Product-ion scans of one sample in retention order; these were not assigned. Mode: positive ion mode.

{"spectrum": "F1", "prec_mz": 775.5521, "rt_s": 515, "peakList": [[81.0308,43],[99.0812,26],[115.0750,26],[117.0891,62],[157.1032,22],[175.1333,41],[186.1260,31],[215.1474,54],[226.9508,35],[233.1721,32],[244.1673,100],[273.1876,30],[313.1981,25],[389.2661,33],[447.2953,35],[505.3351,25],[563.3853,26],[621.4158,32]]}

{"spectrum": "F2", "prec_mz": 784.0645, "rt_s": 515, "peakList": [[115.0742,15],[117.0926,16],[175.1330,12],[244.1658,15],[273.1844,13],[331.2070,14],[365.1320,24],[389.2566,17],[418.2882,13],[447.2957,24],[448.2885,14],[505.3316,19],[621.4165,20],[622.4244,14],[679.4589,16],[737.4991,18],[775.5513,20],[784.0657,100]]}

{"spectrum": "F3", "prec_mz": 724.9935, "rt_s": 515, "peakList": [[87.0452,44],[117.0903,15],[184.8891,10],[229.1457,11],[233.1745,14],[258.1600,14],[287.6848,16],[291.2224,10],[337.1022,12],[430.9211,12],[676.4564,11],[676.7028,12],[704.4677,56],[704.9668,37],[705.4658,21],[710.2858,11],[722.5193,20],[725.0007,100]]}

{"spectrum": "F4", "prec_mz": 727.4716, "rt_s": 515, "peakList": [[81.0309,1],[87.0430,4],[137.1028,2],[166.1266,2],[175.1318,3],[200.1209,1],[203.1275,3],[226.9528,2],[229.1422,1],[233.1817,1],[337.1048,2],[704.4705,4],[704.9632,2],[705.4840,2],[724.9974,12],[725.4239,1],[725.4957,12],[727.4709,100]]}

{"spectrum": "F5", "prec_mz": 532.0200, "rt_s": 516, "peakList": [[90.9787,17],[158.9643,6],[176.0917,4],[185.1132,5],[185.8952,4],[213.1096,6],[226.9501,18],[242.8545,4],[247.8355,4],[342.7217,4],[378.9699,4],[420.8170,5],[503.5772,5],[505.2661,4],[505.3216,3],[530.0902,4],[530.3406,7],[532.0235,100]]}

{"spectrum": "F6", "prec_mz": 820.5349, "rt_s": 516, "peakList": [[158.9645,9],[175.1309,6],[184.8888,6],[215.1651,6],[226.9518,9],[467.8078,5],[496.3296,5],[505.3340,6],[554.3878,6],[583.3992,7],[677.4277,7],[749.6410,6],[785.5477,13],[786.0148,6],[786.5408,100],[787.0453,53],[787.5299,24],[788.0488,19]]}

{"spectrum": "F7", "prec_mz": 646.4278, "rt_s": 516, "peakList": [[99.0784,8],[113.0386,6],[140.0725,7],[166.0720,6],[184.8910,7],[217.0834,7],[243.9315,8],[337.1034,100],[359.2054,6],[371.2404,7],[563.0002,6],[639.5566,8],[643.3560,6],[643.6268,7],[643.9240,7],[643.9680,12],[644.4629,8],[646.4309,77]]}

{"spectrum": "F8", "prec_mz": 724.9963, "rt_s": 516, "peakList": [[81.0358,17],[87.0443,46],[117.0919,33],[184.8859,47],[203.1275,23],[218.9175,14],[226.9499,16],[258.1619,14],[287.1821,21],[319.2170,17],[457.2686,14],[649.3979,15],[675.4509,25],[685.4294,18],[686.4531,14],[704.4647,39],[704.9656,42],[724.9949,100]]}

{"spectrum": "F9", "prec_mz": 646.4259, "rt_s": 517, "peakList": [[99.0825,6],[184.8887,5],[206.1363,4],[226.9505,11],[235.1528,8],[264.1791,5],[293.2007,4],[333.1741,4],[337.1038,43],[378.3046,4],[397.1938,4],[428.8881,5],[509.8697,5],[611.3664,4],[623.9434,4],[643.9382,12],[644.5845,4],[646.4272,100]]}

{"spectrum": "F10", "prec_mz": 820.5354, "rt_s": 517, "peakList": [[226.9557,13],[447.2987,5],[467.3086,5],[525.3506,7],[554.8752,8],[583.8939,5],[729.0057,5],[745.1888,5],[785.5239,15],[786.0350,14],[786.5403,100],[787.0389,62],[787.5460,48],[788.0406,24],[795.5580,9],[816.5498,8],[817.2071,6],[818.5575,12]]}

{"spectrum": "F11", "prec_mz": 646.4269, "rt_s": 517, "peakList": [[89.0582,3],[90.9762,5],[154.0968,3],[157.1111,2],[158.9662,4],[184.8871,9],[206.1357,8],[216.9242,3],[235.1570,5],[337.1028,41],[437.2037,5],[441.3098,3],[471.5201,3],[582.7942,2],[643.7562,3],[644.3376,3],[644.4558,4],[646.4288,100]]}

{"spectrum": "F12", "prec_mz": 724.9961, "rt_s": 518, "peakList": [[87.0451,80],[117.0892,47],[184.8909,67],[226.9449,47],[229.1388,37],[252.8723,25],[313.2026,28],[475.2844,36],[592.7976,23],[676.4634,29],[681.4668,26],[704.4717,41],[704.9798,76],[705.4728,32],[721.1927,24],[721.4682,29],[721.5203,37],[724.9973,100]]}

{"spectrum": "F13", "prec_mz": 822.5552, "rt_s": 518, "peakList": [[226.9496,11],[371.2346,9],[409.2640,9],[438.2891,18],[467.3131,9],[583.3934,8],[690.5988,12],[785.5427,20],[786.0361,16],[786.5437,100],[787.0474,78],[787.5426,64],[788.0261,10],[819.5107,9],[820.4970,10],[820.5943,21],[820.9097,67],[821.0340,12]]}

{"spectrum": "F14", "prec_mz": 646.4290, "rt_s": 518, "peakList": [[101.0969,3],[157.1226,4],[206.1407,3],[226.9474,5],[290.8747,3],[306.8987,2],[337.1090,23],[477.3400,2],[503.3154,2],[547.3995,3],[611.4210,4],[613.3039,2],[623.9164,2],[643.6067,3],[643.9551,6],[644.4567,7],[644.8652,2],[646.4283,100]]}

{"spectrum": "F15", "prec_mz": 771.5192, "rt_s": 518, "peakList": [[117.0924,13],[140.0398,5],[175.1351,7],[214.1330,8],[215.1485,8],[226.9505,18],[430.9142,6],[498.8919,9],[505.3264,7],[506.3427,6],[679.4499,5],[744.8506,14],[745.1876,15],[745.5167,35],[745.8495,9],[748.5134,6],[769.4411,5],[771.5184,100]]}

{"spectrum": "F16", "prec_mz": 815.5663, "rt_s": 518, "peakList": [[87.0421,10],[90.9773,8],[117.0904,15],[226.9496,11],[233.1777,8],[302.2162,8],[362.9265,9],[439.2902,9],[447.2942,14],[612.9222,11],[785.5242,11],[786.5413,24],[787.0449,39],[787.5179,9],[787.5596,12],[795.5531,9],[813.5602,8],[815.5621,100]]}

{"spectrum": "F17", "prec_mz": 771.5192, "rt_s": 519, "peakList": [[87.0436,5],[158.9641,5],[197.1131,4],[215.1424,5],[226.9500,23],[291.2169,4],[362.9286,6],[365.1320,5],[447.2920,5],[744.8421,9],[745.1745,17],[745.5108,6],[745.8389,4],[748.5098,8],[749.0117,4],[769.0286,5],[769.5256,6],[771.5203,100]]}

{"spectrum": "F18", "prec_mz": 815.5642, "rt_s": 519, "peakList": [[99.0790,7],[117.0910,6],[186.1199,8],[226.9515,11],[264.2719,6],[305.8708,5],[363.9118,5],[389.2469,5],[438.2935,6],[583.3945,7],[583.9085,5],[612.4155,7],[699.4664,5],[786.0516,6],[786.5385,5],[787.0420,8],[813.5904,6],[815.5625,100]]}

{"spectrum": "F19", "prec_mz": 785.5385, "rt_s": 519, "peakList": [[158.9673,5],[159.1341,5],[175.1279,7],[215.1415,6],[226.9437,4],[302.2047,5],[313.1932,6],[331.2147,6],[365.1340,24],[366.1384,5],[389.2479,6],[505.3310,6],[737.4890,5],[764.1853,4],[783.0526,8],[783.5563,8],[783.9974,5],[785.5328,100]]}

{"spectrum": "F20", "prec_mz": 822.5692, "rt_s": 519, "peakList": [[184.8864,4],[215.1592,4],[226.9526,9],[306.2074,5],[438.2891,3],[554.3684,4],[679.4468,4],[785.5421,4],[786.5347,17],[787.0438,16],[787.5435,10],[795.5578,4],[820.0404,4],[820.4968,6],[820.5800,6],[820.9291,4],[821.0617,5],[822.5734,100]]}

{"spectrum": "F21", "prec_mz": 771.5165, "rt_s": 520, "peakList": [[158.9613,4],[175.1294,4],[214.1392,5],[226.9506,7],[362.9228,6],[430.9100,6],[566.8869,3],[744.8459,11],[745.1887,10],[745.5186,9],[745.8466,5],[746.1797,6],[748.5245,3],[749.0178,4],[769.0233,6],[769.0654,4],[769.5299,8],[771.5170,100]]}

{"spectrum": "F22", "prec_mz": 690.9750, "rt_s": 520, "peakList": [[155.9655,7],[184.8912,17],[200.9501,9],[213.1069,7],[226.9563,9],[284.8179,13],[352.9096,14],[359.2056,7],[421.8855,8],[430.9153,13],[456.0748,8],[677.4509,9],[688.0004,25],[688.4643,15],[688.8121,8],[688.9933,11],[689.4503,34],[690.9778,100]]}

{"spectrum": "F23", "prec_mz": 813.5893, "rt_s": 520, "peakList": [[117.0889,47],[184.8880,39],[226.9535,100],[235.1555,41],[287.1978,41],[313.1984,41],[325.2163,47],[371.2418,39],[390.2422,41],[438.2990,47],[466.3036,47],[496.3344,56],[496.8122,66],[563.3718,41],[612.4069,41],[621.4177,45],[809.5441,53],[813.5919,67]]}

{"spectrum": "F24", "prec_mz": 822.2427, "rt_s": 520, "peakList": [[226.9582,6],[337.1069,6],[438.2845,6],[525.3497,8],[554.8752,6],[764.5432,6],[779.5363,5],[785.5464,5],[786.0072,8],[786.0287,9],[786.5305,13],[787.0450,15],[787.5300,6],[795.5386,6],[819.3064,6],[819.5883,6],[820.5768,8],[822.2345,100]]}

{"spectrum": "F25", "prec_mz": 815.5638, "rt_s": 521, "peakList": [[99.0774,2],[101.0953,2],[115.0745,2],[117.0896,3],[215.1496,2],[226.9501,2],[305.8708,2],[364.2446,2],[438.7942,2],[621.4233,1],[785.5359,2],[786.5425,3],[787.0458,2],[805.0729,2],[813.0839,6],[813.5833,5],[814.0391,1],[815.5622,100]]}

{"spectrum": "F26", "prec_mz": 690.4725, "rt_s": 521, "peakList": [[99.0460,3],[115.0785,3],[120.9896,3],[158.9637,6],[206.1465,4],[216.9180,4],[226.9486,4],[284.8138,3],[331.2232,4],[352.7997,3],[362.9438,4],[420.8881,6],[429.2831,4],[442.8958,4],[688.0017,5],[688.4352,6],[688.4970,5],[690.4720,100]]}

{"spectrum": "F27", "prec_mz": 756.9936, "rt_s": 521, "peakList": [[87.0442,16],[117.0905,7],[158.9652,6],[184.8914,6],[200.9583,4],[226.9534,12],[233.1774,4],[287.1837,4],[297.2034,5],[337.1050,55],[338.1002,9],[446.7147,5],[467.2974,5],[733.9877,6],[754.0134,11],[754.5168,19],[755.2114,6],[756.9995,100]]}

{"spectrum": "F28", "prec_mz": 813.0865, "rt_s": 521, "peakList": [[81.0305,43],[87.0459,38],[99.0796,43],[117.0907,45],[226.9530,52],[284.8172,43],[352.7969,50],[380.2477,53],[467.3143,60],[467.8154,57],[496.8128,54],[505.3239,39],[554.3701,43],[621.4156,38],[770.5096,54],[809.4596,58],[809.5797,67],[813.0894,100]]}

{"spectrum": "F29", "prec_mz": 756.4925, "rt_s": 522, "peakList": [[81.0320,2],[87.0443,5],[101.0970,2],[184.8898,3],[198.1247,2],[200.1223,4],[216.9219,3],[226.9535,4],[235.1652,2],[337.1034,20],[338.1071,6],[347.7871,2],[524.3430,3],[733.9958,2],[754.0158,14],[754.1917,3],[754.5219,12],[756.4967,100]]}

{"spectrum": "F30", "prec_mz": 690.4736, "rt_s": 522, "peakList": [[157.1236,8],[184.8892,3],[215.1582,4],[226.9343,4],[226.9548,4],[235.1605,4],[252.8730,4],[337.1031,3],[388.8567,4],[420.8864,5],[488.8735,3],[669.4459,4],[687.0955,3],[687.5193,3],[687.9954,6],[688.4435,4],[688.5037,8],[690.4724,100]]}

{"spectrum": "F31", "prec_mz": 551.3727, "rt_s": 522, "peakList": [[115.1127,7],[131.0493,7],[184.8911,10],[198.9562,6],[226.9538,5],[273.1804,6],[325.2158,7],[327.1962,6],[338.1129,6],[338.9313,8],[345.1633,5],[348.1040,6],[369.2594,5],[389.2578,10],[465.8898,6],[467.3172,8],[549.4819,7],[551.3666,100]]}

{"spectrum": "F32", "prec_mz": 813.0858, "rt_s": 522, "peakList": [[101.1000,15],[117.0925,19],[175.1327,28],[226.9498,42],[247.8381,18],[362.9302,17],[371.2450,23],[447.2902,42],[505.3392,19],[545.3651,15],[563.3838,24],[727.9763,17],[737.4992,17],[795.5734,25],[805.0668,17],[809.5284,16],[810.5488,16],[813.0856,100]]}

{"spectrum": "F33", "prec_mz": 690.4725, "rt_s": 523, "peakList": [[157.1234,3],[184.8854,2],[216.9233,5],[226.9506,5],[314.8388,2],[351.2227,2],[414.7668,2],[488.8675,3],[580.7336,3],[624.7688,2],[669.4451,3],[687.5486,3],[687.9961,5],[688.3324,2],[688.5175,6],[688.5892,2],[688.8045,4],[690.4734,100]]}

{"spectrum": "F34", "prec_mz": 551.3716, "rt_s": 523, "peakList": [[80.9459,2],[81.0299,3],[123.0802,2],[175.1322,3],[178.1132,2],[206.1432,4],[215.1552,3],[218.9247,2],[226.9520,3],[234.1830,2],[284.1639,2],[285.0763,2],[297.3446,2],[369.7867,2],[427.1280,2],[510.3739,2],[549.4172,3],[551.3689,100]]}

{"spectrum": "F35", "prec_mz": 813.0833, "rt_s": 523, "peakList": [[99.0794,13],[117.0938,14],[157.1070,14],[158.9633,16],[175.1329,22],[215.1456,19],[226.9545,21],[273.1821,15],[438.2936,18],[496.3313,31],[506.3387,21],[563.3702,22],[621.4235,24],[679.4584,17],[797.5408,15],[809.5670,19],[811.5518,15],[813.0897,100]]}

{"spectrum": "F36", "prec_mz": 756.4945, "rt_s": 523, "peakList": [[81.0292,1],[87.0435,4],[197.1159,1],[203.1278,1],[226.9503,1],[241.0950,1],[258.1579,2],[261.1670,1],[337.1035,5],[338.1119,1],[704.9628,1],[733.4940,4],[733.9927,3],[753.5239,1],[754.0171,11],[754.5176,11],[754.8189,1],[756.4935,100]]}

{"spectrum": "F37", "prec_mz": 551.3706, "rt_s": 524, "peakList": [[101.0944,2],[215.1405,3],[224.0947,2],[243.9403,2],[262.9921,2],[271.1506,2],[286.8299,2],[298.3481,4],[337.0743,2],[389.2393,3],[429.2793,2],[466.3221,3],[482.9920,3],[508.7281,2],[524.3477,3],[530.3427,4],[549.3352,2],[551.3696,100]]}

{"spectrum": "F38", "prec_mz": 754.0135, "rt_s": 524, "peakList": [[87.0443,95],[183.0610,21],[226.9477,32],[337.1060,74],[338.1050,24],[341.2058,22],[371.2434,22],[457.2694,19],[704.4689,57],[733.4763,64],[734.0016,85],[734.4914,31],[750.5126,35],[750.8127,23],[751.5106,19],[751.5533,26],[752.0159,22],[754.0174,100]]}

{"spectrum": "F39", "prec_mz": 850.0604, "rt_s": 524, "peakList": [[128.9452,6],[184.8916,6],[220.9743,6],[226.9513,19],[264.2647,8],[684.6490,6],[805.5289,6],[807.8116,6],[814.5437,6],[815.0461,6],[815.5630,100],[815.8883,7],[816.0692,73],[816.5598,37],[817.0633,20],[817.5671,10],[822.8987,6],[831.5637,7]]}

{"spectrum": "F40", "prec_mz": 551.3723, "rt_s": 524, "peakList": [[81.0279,2],[90.9759,1],[117.0876,1],[139.1476,1],[148.9353,1],[184.8891,1],[186.0803,1],[352.8119,1],[364.2462,2],[364.7439,1],[380.2485,1],[389.2488,1],[408.2942,1],[511.7795,1],[536.0212,2],[549.6020,1],[549.8088,1],[551.3711,100]]}

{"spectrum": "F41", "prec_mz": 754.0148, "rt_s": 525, "peakList": [[87.0442,68],[158.9665,14],[200.9574,17],[226.9468,37],[258.1690,17],[337.1005,68],[369.2343,13],[447.9014,18],[704.4477,18],[713.4626,14],[733.4874,53],[733.9990,55],[734.4962,45],[750.4781,25],[751.5198,43],[752.0349,26],[752.5116,18],[754.0207,100]]}

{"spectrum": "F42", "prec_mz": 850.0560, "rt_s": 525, "peakList": [[184.8886,5],[226.9484,11],[684.6504,7],[685.6522,6],[805.5287,6],[814.5511,15],[815.0560,13],[815.4841,10],[815.5602,97],[816.0626,100],[816.5582,38],[817.0763,21],[817.1535,7],[817.5656,6],[822.9667,5],[823.5735,6],[847.4922,5],[850.0569,15]]}

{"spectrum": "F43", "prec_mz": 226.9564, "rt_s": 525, "peakList": [[83.0475,5],[90.9763,100],[91.9816,7],[116.0761,6],[144.0992,10],[146.1829,5],[158.9638,53],[159.9730,10],[176.9641,5],[226.9534,5]]}

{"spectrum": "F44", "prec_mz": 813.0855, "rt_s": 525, "peakList": [[115.0752,8],[117.0925,21],[157.1193,16],[175.1322,13],[215.1439,13],[226.9519,9],[233.1767,10],[244.1664,10],[389.2501,18],[447.2968,10],[505.3545,9],[563.3687,9],[621.4199,18],[679.4581,15],[737.4976,14],[795.5522,12],[804.5795,8],[813.0800,100]]}

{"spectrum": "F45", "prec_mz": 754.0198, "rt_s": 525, "peakList": [[81.0325,22],[87.0447,37],[117.0934,16],[184.8875,23],[226.9552,16],[325.2144,18],[337.1063,70],[531.3101,12],[690.6097,12],[704.9723,17],[710.4940,15],[733.4922,91],[733.9885,27],[734.4998,13],[750.4563,12],[750.5165,15],[751.5240,16],[754.0168,100]]}

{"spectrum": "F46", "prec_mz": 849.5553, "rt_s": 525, "peakList": [[158.9644,7],[184.8881,10],[226.9515,7],[252.2712,5],[320.8645,5],[814.5591,9],[815.0507,9],[815.5605,100],[816.0592,70],[816.5658,44],[817.0706,11],[817.5676,5],[822.5661,7],[822.9095,6],[823.2349,7],[823.5710,5],[827.0839,4],[849.5475,4]]}

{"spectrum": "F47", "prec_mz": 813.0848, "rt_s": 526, "peakList": [[99.0811,13],[117.0912,15],[175.1306,16],[233.1745,15],[244.1664,15],[273.1848,15],[302.2122,23],[331.2070,17],[360.2527,11],[389.2516,12],[447.2921,13],[505.3392,25],[563.3746,13],[621.4199,21],[679.4629,18],[737.5037,13],[795.5392,11],[813.0877,100]]}

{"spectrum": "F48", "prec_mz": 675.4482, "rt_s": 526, "peakList": [[158.9626,4],[184.8027,3],[184.8880,3],[200.9566,5],[226.9455,6],[266.8416,3],[337.1017,7],[338.1093,4],[365.0371,5],[365.1353,42],[366.1375,5],[492.6713,3],[602.6406,3],[652.4541,5],[672.2751,4],[672.9669,5],[673.4664,18],[675.4478,100]]}

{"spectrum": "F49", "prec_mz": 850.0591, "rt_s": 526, "peakList": [[158.9680,6],[184.8851,6],[226.9546,10],[684.6353,4],[757.4824,4],[805.5275,8],[808.9953,4],[814.5468,18],[815.0426,6],[815.5607,100],[815.9429,4],[816.0661,94],[816.4974,4],[816.5706,30],[817.0620,9],[823.2664,3],[847.3715,4],[850.0673,5]]}

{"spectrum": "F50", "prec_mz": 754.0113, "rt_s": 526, "peakList": [[87.0457,31],[90.9775,18],[95.9866,17],[184.8876,14],[200.1235,22],[226.9496,14],[284.8169,14],[307.9533,13],[317.9341,13],[337.1044,48],[341.1976,13],[346.7819,19],[417.2531,14],[466.3271,14],[710.4831,15],[733.4906,78],[733.9999,64],[754.0101,100]]}

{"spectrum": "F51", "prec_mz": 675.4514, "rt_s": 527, "peakList": [[87.0431,3],[99.0799,3],[117.0950,4],[158.9646,4],[200.9492,5],[226.9394,5],[235.1583,3],[293.1974,4],[337.1045,15],[365.1376,41],[472.8989,4],[640.9149,4],[652.9493,5],[653.4401,4],[672.4703,4],[672.9736,17],[673.4780,5],[675.4499,100]]}

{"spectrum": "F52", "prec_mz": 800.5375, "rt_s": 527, "peakList": [[115.0768,14],[117.0885,21],[157.1238,20],[158.9663,14],[186.1243,29],[226.9477,26],[244.1673,26],[331.2326,18],[389.2449,15],[447.2952,24],[505.3388,20],[563.3742,35],[621.4113,15],[679.4561,23],[737.4879,20],[744.8412,13],[795.5482,17],[800.5381,100]]}

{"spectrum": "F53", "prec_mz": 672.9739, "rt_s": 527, "peakList": [[157.1204,23],[226.9555,24],[253.1394,17],[337.1044,25],[421.2047,17],[421.2746,17],[446.7555,19],[647.9495,18],[652.4494,25],[652.9365,31],[653.1146,20],[657.1316,30],[669.4363,83],[669.6428,19],[669.9319,100],[670.4506,71],[670.9548,25],[672.9719,55]]}

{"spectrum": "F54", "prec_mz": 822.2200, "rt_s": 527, "peakList": [[226.9500,100],[351.2230,31],[381.9525,32],[414.7887,32],[467.8159,33],[496.8243,45],[563.3673,36],[745.1773,37],[745.8438,43],[757.4904,46],[778.0615,31],[792.2658,34],[795.5520,55],[817.0696,34],[817.5671,42],[818.0751,88],[818.5446,43],[818.5927,36]]}

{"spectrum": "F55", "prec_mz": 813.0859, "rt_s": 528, "peakList": [[81.0315,13],[117.0888,24],[233.1708,17],[313.1967,12],[337.1088,11],[369.2296,16],[447.2953,47],[496.3282,22],[505.3260,27],[563.3828,29],[611.4202,12],[621.4149,28],[622.4232,12],[679.4611,31],[680.4609,12],[737.4998,18],[805.0742,16],[813.0857,100]]}

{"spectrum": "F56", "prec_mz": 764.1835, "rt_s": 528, "peakList": [[81.0307,22],[90.9777,15],[101.0699,18],[117.0961,25],[162.9985,14],[184.8893,24],[226.9526,26],[228.9588,17],[288.8018,15],[363.9146,19],[421.2263,16],[744.8357,28],[744.8751,24],[745.1738,40],[745.5088,44],[746.1949,20],[762.5338,42],[764.1917,100]]}

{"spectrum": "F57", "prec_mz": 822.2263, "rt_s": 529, "peakList": [[200.9558,6],[216.9236,9],[226.9535,12],[255.1588,6],[346.7898,7],[430.9194,8],[467.3194,6],[640.9423,7],[730.4341,5],[778.3165,7],[785.4952,9],[785.5455,8],[786.0130,9],[815.6087,6],[818.0674,11],[820.5405,8],[820.5916,16],[822.2350,100]]}

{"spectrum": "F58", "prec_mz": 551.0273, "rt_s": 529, "peakList": [[80.9477,47],[87.0461,47],[90.9771,100],[115.0740,42],[135.9686,47],[198.0872,55],[244.1620,55],[298.3474,59],[337.1040,75],[446.7394,58],[467.3063,45],[494.2379,50],[505.7376,66],[517.7887,48],[544.3744,47],[545.3785,44],[548.3882,55],[549.2166,45]]}

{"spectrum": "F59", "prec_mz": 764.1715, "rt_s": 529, "peakList": [[158.9637,15],[216.9229,22],[226.9481,100],[252.8801,18],[325.3040,16],[337.1029,26],[351.7330,14],[408.8699,13],[525.3518,13],[624.8376,15],[626.8490,14],[740.5071,19],[744.8401,29],[745.1835,72],[745.5184,33],[746.1995,13],[761.5703,20],[762.5327,29]]}

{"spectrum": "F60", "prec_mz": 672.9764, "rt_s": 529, "peakList": [[206.1388,35],[226.9501,35],[293.1972,19],[333.2043,19],[336.9370,14],[522.5682,14],[631.4054,15],[641.8671,13],[646.4288,24],[652.3965,14],[652.9341,26],[653.4678,15],[669.4274,54],[669.7700,22],[669.9290,100],[670.4370,51],[670.9435,19],[672.9771,32]]}

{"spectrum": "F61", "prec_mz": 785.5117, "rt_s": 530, "peakList": [[87.0446,6],[184.8897,9],[184.9126,4],[258.1664,7],[337.1144,4],[365.1380,8],[366.1418,4],[438.1737,4],[756.4953,5],[762.5087,5],[763.0135,7],[763.5674,4],[764.1902,6],[781.5778,5],[782.9697,6],[783.0491,8],[783.5347,6],[785.5150,100]]}

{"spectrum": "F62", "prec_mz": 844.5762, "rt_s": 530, "peakList": [[226.9502,15],[365.1382,21],[366.1344,9],[763.8516,6],[815.5616,27],[816.0577,21],[816.5666,10],[822.2397,7],[822.5739,12],[841.2282,13],[841.5712,20],[841.6994,6],[841.9106,17],[842.0993,7],[842.2534,24],[842.6119,9],[842.9020,8],[844.5849,100]]}

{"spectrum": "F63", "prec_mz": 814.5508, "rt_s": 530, "peakList": [[226.9496,4],[257.1765,4],[273.1974,5],[337.1032,53],[338.1054,10],[409.2727,6],[447.2946,6],[467.3087,4],[496.8418,4],[554.3636,5],[621.4109,9],[682.8111,4],[737.5048,5],[785.5186,5],[786.0001,4],[795.5319,5],[812.5842,4],[814.5575,100]]}

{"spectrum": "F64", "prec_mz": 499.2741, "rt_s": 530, "peakList": [[90.9756,22],[158.9582,10],[179.0659,5],[184.8891,27],[198.9900,5],[216.9135,7],[222.9200,6],[226.2092,6],[226.9506,100],[252.8752,9],[320.8635,9],[362.9243,26],[388.8664,6],[457.2801,7],[496.3225,9],[496.5791,6],[496.8278,7],[499.2732,49]]}

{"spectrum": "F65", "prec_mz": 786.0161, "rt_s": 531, "peakList": [[87.0459,4],[226.9508,4],[229.1468,5],[365.1364,4],[733.4953,4],[733.9752,3],[762.5150,11],[763.0097,4],[763.5197,5],[764.2004,4],[765.1915,3],[782.5140,4],[783.0324,15],[783.5396,16],[783.8556,3],[783.9921,3],[784.0427,6],[786.0211,100]]}

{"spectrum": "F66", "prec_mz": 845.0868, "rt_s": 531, "peakList": [[226.9531,13],[337.1032,6],[365.1399,9],[815.5544,15],[816.0543,11],[822.5683,18],[822.9076,11],[840.8972,8],[841.2342,12],[841.5765,23],[841.9099,13],[842.1025,7],[842.2509,14],[842.6091,7],[842.9387,6],[843.1115,7],[843.5433,8],[845.0873,100]]}

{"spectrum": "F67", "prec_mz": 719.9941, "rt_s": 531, "peakList": [[158.9622,7],[184.0785,6],[184.8922,7],[320.8660,12],[336.9396,6],[337.1056,8],[378.8342,8],[380.7948,6],[384.7610,8],[533.3207,6],[573.2576,8],[635.4307,7],[650.7746,7],[651.8481,6],[684.4617,8],[717.0186,8],[718.4890,9],[719.9955,100]]}

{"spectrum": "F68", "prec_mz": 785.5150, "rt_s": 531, "peakList": [[81.0322,1],[87.0430,3],[175.1402,1],[226.9523,1],[345.2247,1],[447.9009,1],[733.4988,1],[757.0027,1],[762.5180,3],[763.0023,2],[763.5132,1],[763.5549,2],[764.1963,2],[783.0446,11],[783.5363,9],[783.8552,1],[783.9778,1],[785.5159,100]]}

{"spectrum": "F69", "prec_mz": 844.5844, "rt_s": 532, "peakList": [[795.5312,2],[815.5389,3],[815.5785,3],[816.0524,3],[822.2477,3],[822.5782,4],[822.9112,5],[840.9125,5],[841.0859,2],[841.2271,5],[841.5731,12],[841.9191,8],[842.1005,6],[842.2473,6],[842.5237,2],[842.5995,9],[842.9165,2],[844.5855,100]]}

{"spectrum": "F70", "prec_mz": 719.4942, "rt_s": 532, "peakList": [[158.9630,5],[184.8874,3],[200.9486,3],[226.9130,3],[226.9509,7],[243.9389,4],[252.8823,4],[293.2105,3],[345.1417,3],[429.2852,3],[432.7990,3],[444.9708,3],[499.5548,3],[530.8675,3],[663.4371,3],[717.0137,4],[717.5184,6],[719.4953,100]]}

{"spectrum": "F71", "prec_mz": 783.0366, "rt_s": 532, "peakList": [[81.0322,26],[87.0439,80],[90.9786,19],[203.1269,32],[226.9498,25],[365.1478,25],[415.2304,17],[473.2767,20],[647.3977,20],[733.4963,50],[762.5128,98],[763.0114,60],[763.5016,31],[764.4999,17],[779.5258,39],[780.5580,36],[781.5238,19],[783.0366,100]]}

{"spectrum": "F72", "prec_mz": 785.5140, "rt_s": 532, "peakList": [[87.0447,4],[117.0929,2],[200.1237,2],[226.9519,2],[258.1635,1],[365.1387,1],[762.5074,5],[763.0154,4],[763.5268,1],[764.0127,1],[764.1748,1],[764.2186,1],[764.5236,2],[782.0518,1],[783.0344,8],[783.1956,1],[783.5356,9],[785.5143,100]]}

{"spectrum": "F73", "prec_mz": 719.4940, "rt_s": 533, "peakList": [[158.9705,2],[190.8990,3],[200.1231,2],[226.9497,8],[244.9371,2],[301.1489,2],[320.8752,6],[326.2840,2],[412.8545,3],[447.9082,3],[448.8954,2],[582.7725,5],[698.9738,4],[715.4637,2],[716.9933,3],[717.5255,4],[717.6050,2],[719.4933,100]]}

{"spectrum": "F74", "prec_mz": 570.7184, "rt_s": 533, "peakList": [[117.0902,2],[141.0807,2],[184.8907,8],[216.9259,3],[229.1121,2],[238.1557,2],[261.1071,2],[291.2224,3],[302.8724,2],[346.7885,2],[366.9047,2],[377.2369,2],[429.2865,2],[493.8454,2],[504.3148,2],[552.0401,2],[568.6860,3],[570.7184,100]]}

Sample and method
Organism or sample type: Homo sapiens
Instrument: maXis
Study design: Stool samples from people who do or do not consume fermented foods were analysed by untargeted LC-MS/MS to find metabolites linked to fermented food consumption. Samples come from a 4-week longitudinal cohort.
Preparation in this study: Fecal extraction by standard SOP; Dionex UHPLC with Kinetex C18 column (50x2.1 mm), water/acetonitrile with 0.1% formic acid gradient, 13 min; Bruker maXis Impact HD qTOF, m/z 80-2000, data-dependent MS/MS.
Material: feces
Study: Danone fermentation study
Repository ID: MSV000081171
